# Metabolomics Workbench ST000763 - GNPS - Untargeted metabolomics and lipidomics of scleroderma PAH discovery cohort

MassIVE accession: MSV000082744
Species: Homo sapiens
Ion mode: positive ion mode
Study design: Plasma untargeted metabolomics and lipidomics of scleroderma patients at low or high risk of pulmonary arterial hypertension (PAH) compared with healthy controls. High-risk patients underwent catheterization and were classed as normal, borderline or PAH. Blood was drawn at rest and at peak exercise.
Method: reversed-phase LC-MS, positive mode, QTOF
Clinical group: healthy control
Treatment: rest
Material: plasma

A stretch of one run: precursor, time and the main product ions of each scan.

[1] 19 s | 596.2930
strong (>30%): 561.231 433.190 217.097 173.073 389.164 579.243
medium (5-30%): 155.063 345.143 451.197 327.132
weak (<5%): 199.088 261.120 235.114 543.222 129.048 309.114 561.120 561.154 363.153 579.132

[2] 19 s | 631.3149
strong (>30%): 631.313 217.107 433.206
medium (5-30%): 155.070 173.081 477.241 613.240 345.160 299.137 389.184 513.224 622.802 605.283 561.232 261.137 111.045 514.192 208.101 327.146 613.788 558.778 512.209
weak (<5%): 371.189 347.169 424.198 316.151 613.177 309.134

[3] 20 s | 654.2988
strong (>30%): 654.296 336.055 217.108
medium (5-30%): 619.247 433.207 477.232 155.072 389.058 637.222 636.802 283.056 173.084 637.183 495.069 651.313 637.134 174.090 650.327 403.165 574.349 231.087 83.053 137.061 309.121 389.181 619.189 619.284
weak (<5%): 509.211

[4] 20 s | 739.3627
strong (>30%): 739.363 433.208
medium (5-30%): 217.108 155.068 649.299 621.229 173.084 389.183 722.209 605.278 721.247 561.193 461.190 693.333 639.244 704.200 722.344 561.264
weak (<5%): 261.131 424.198 419.166 666.828 359.128 635.801 699.360 389.193 666.335 721.840

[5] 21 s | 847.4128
strong (>30%): 847.411
medium (5-30%): 433.204 217.107 829.259 389.185 649.309 173.082 605.283 155.070 477.232 838.891 829.888 345.151
weak (<5%): 830.356 261.131 838.409 843.785 838.823 532.264 424.201 650.319 649.280 765.851 838.863 830.321 503.220 561.258 323.163

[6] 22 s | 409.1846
strong (>30%): 409.184 310.846
medium (5-30%): 112.897 114.894 235.146 212.873 326.197 136.942 244.955 152.071 178.085
weak (<5%): 228.980 268.999 210.876 138.938 234.916 292.874 236.912 310.949 308.856 186.999 228.997 352.215 268.826 212.970 192.097 186.989 104.993

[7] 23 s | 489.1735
strong (>30%): 292.876 112.895 308.851 489.174 136.940
medium (5-30%): 234.917 390.856 226.987 316.918 332.895 218.945 210.872 452.903 406.974 390.990 407.101 428.938 308.993
weak (<5%): 324.965 398.922 300.955 330.923 242.985 414.899 138.940 114.890 430.917

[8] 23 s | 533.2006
strong (>30%): 533.200
medium (5-30%): 294.873 434.833 450.978 516.203 292.879 114.895 270.829 450.810 136.942 368.974 375.055 435.113 112.895 473.043 336.896 284.969 204.969 286.970 234.920 451.102 334.895 278.897 276.902 300.952 236.918
weak (<5%): 138.934 238.917

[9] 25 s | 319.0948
strong (>30%): 319.094 138.939 136.941 220.941
medium (5-30%): 236.916 218.945
weak (<5%): 274.907 234.918 94.929 122.925 258.977 220.908

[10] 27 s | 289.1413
strong (>30%): 289.142
medium (5-30%): 230.074 207.008 167.073
weak (<5%): 207.054 217.100 187.088 151.043 253.183 124.924 144.922 122.926 206.984 201.035

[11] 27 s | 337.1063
strong (>30%): 337.110
medium (5-30%): 176.874 236.918 292.879 178.869 255.074 238.906 172.906 94.930 138.939 96.924

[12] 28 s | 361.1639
strong (>30%): 361.162 278.958
medium (5-30%): 136.977 316.957 136.941 180.964 120.965 262.979 300.864
weak (<5%): 278.895 301.108 279.080 240.995 301.044 279.030 256.958 160.904 240.979 164.076 144.931 218.968 263.107 94.936
